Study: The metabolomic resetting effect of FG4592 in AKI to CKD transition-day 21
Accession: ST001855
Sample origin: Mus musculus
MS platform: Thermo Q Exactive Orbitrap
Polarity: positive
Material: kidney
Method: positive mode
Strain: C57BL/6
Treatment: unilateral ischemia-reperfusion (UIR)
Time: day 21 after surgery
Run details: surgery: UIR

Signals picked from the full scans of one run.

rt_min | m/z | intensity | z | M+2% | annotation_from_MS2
0.52 | 149.0 | 1.5e7 | 1 | - |
0.52 | 282.3 | 9.9e6 | - | - |
0.52 | 142.0 | 5.5e6 | 1 | 5 |
0.52 | 127.0 | 5.2e6 | 1 | - |
0.52 | 185.0 | 5.1e6 | - | - |
0.52 | 154.0 | 4.8e6 | - | - |
0.55 | 110.0 | 2.9e7 | 1 | 6 |
0.55 | 155.0 | 2.7e7 | 1 | 3 |
0.55 | 279.2 | 1.3e7 | - | - |
0.55 | 98.5 | 1.0e7 | - | - |
0.55 | 183.0 | 7.6e6 | 1 | 3 |
0.55 | 127.0 | 7.6e6 | 1 | 26 |
0.58 | 130.0 | 7.9e6 | 1 | - |
0.58 | 114.0 | 6.7e6 | 1 | 29 |
0.58 | 170.0 | 5.1e6 | - | - |
0.62 | 149.0 | 2.3e7 | 1 | 13 |
0.62 | 279.2 | 1.8e7 | - | - |
0.62 | 155.0 | 1.0e7 | 1 | 8 |
0.62 | 127.0 | 7.3e6 | 1 | 28 |
0.64 | 100.1 | 3.9e7 | 1 | 6 |
0.69 | 130.0 | 7.3e6 | 1 | 12 |
0.72 | 145.0 | 5.0e6 | 1 | 2 |
0.74 | 100.1 | 3.9e7 | 1 | 6 |
0.74 | 130.1 | 6.6e6 | 1 | 14 |
0.74 | 118.1 | 4.5e6 | - | - |
0.76 | 149.0 | 2.5e7 | - | - |
0.76 | 145.0 | 5.3e6 | 1 | 2 |
0.79 | 100.1 | 3.5e7 | 1 | - |
0.81 | 279.2 | 2.3e7 | - | - |
0.86 | 100.1 | 3.9e7 | - | - |
0.86 | 149.0 | 2.4e7 | - | - |
0.86 | 145.0 | 4.7e6 | - | - | C6H9O4+
0.89 | 279.2 | 2.4e7 | - | - |
0.89 | 324.2 | 4.5e6 | - | - | C18H30NO4+
0.93 | 100.1 | 3.6e7 | - | - |
0.98 | 149.0 | 2.4e7 | 1 | 5 |
0.98 | 280.2 | 4.6e6 | - | - |
1.01 | 100.1 | 3.6e7 | - | - |
1.05 | 100.1 | 3.3e7 | - | - |
1.05 | 149.0 | 2.4e7 | 1 | 5 |
1.05 | 118.1 | 4.5e6 | - | - |
1.10 | 100.1 | 3.5e7 | - | - |
1.15 | 151.0 | 8.8e7 | 1 | 3 |
1.15 | 123.0 | 2.3e7 | - | - |
1.15 | 110.0 | 2.2e7 | - | - |
1.15 | 146.2 | 1.2e7 | 1 | 2 |
1.15 | 169.0 | 1.2e7 | 1 | 5 |
1.17 | 128.0 | 2.1e8 | 1 | 16 |
1.17 | 110.0 | 5.4e7 | 1 | 16 |
1.17 | 82.5 | 3.6e7 | 1 | - |
1.17 | 129.0 | 2.8e7 | 1 | 5 |
1.17 | 265.0 | 2.2e7 | 1 | 30 |
1.17 | 219.0 | 1.7e7 | - | - |
1.17 | 141.1 | 1.6e7 | 1 | 17 |
1.17 | 118.0 | 1.2e7 | 1 | 18 |
1.17 | 82.0 | 1.1e7 | 1 | - |
1.17 | 111.0 | 7.0e6 | 1 | 16 |
1.17 | 224.0 | 6.6e6 | 1 | - |
1.17 | 101.0 | 4.9e6 | - | - |
1.19 | 151.0 | 2.4e8 | 1 | 14 |
1.19 | 128.0 | 2.4e8 | 1 | 15 |
1.19 | 123.0 | 5.8e7 | 1 | 17 |
1.19 | 146.0 | 4.1e7 | 1 | 15 |
1.19 | 100.0 | 3.8e7 | 1 | 16 |
1.19 | 129.0 | 3.1e7 | 1 | 4 |
1.19 | 169.0 | 2.9e7 | 1 | 14 |
1.19 | 152.0 | 2.9e7 | 1 | 7 |
1.19 | 105.0 | 1.8e7 | 1 | 14 |
1.19 | 141.1 | 1.7e7 | 1 | 15 |
1.19 | 244.0 | 1.7e7 | 1 | 6 |
1.19 | 126.0 | 1.1e7 | 1 | 12 |
1.19 | 95.0 | 1.1e7 | - | - |
1.19 | 83.5 | 8.3e6 | - | - |
1.19 | 129.0 | 8.2e6 | - | - |
1.19 | 144.0 | 8.1e6 | 1 | - |
1.19 | 111.0 | 7.9e6 | 1 | 14 |
1.19 | 192.1 | 7.1e6 | 1 | 18 |
1.19 | 167.0 | 6.3e6 | 1 | - |
1.19 | 147.0 | 6.2e6 | 1 | - |
1.19 | 94.5 | 6.0e6 | - | - |
1.19 | 156.0 | 5.3e6 | 1 | 14 |
1.19 | 164.1 | 5.2e6 | 1 | 12 |
1.21 | 151.0 | 2.5e8 | 1 | 14 |
1.21 | 128.0 | 2.4e8 | 1 | 15 |
1.21 | 94.0 | 7.2e7 | 1 | - |
1.21 | 123.0 | 6.3e7 | 1 | 16 |
1.21 | 110.0 | 6.2e7 | 1 | 14 |
1.21 | 146.0 | 4.3e7 | 1 | 14 |
1.21 | 100.0 | 3.9e7 | 1 | 16 |
1.21 | 152.0 | 2.8e7 | 1 | 7 |
1.21 | 141.1 | 2.0e7 | 1 | 13 |
1.21 | 219.0 | 2.0e7 | 1 | 30 |
1.21 | 90.5 | 1.7e7 | - | - |
1.21 | 118.0 | 1.5e7 | 1 | 14 |
1.21 | 144.0 | 1.0e7 | 1 | - |
1.21 | 94.5 | 8.6e6 | 1 | 10 |
1.21 | 124.0 | 8.3e6 | 1 | 11 |
1.21 | 99.5 | 8.1e6 | - | - |
1.21 | 83.0 | 7.6e6 | 1 | 20 |
1.21 | 224.0 | 7.6e6 | 1 | - |
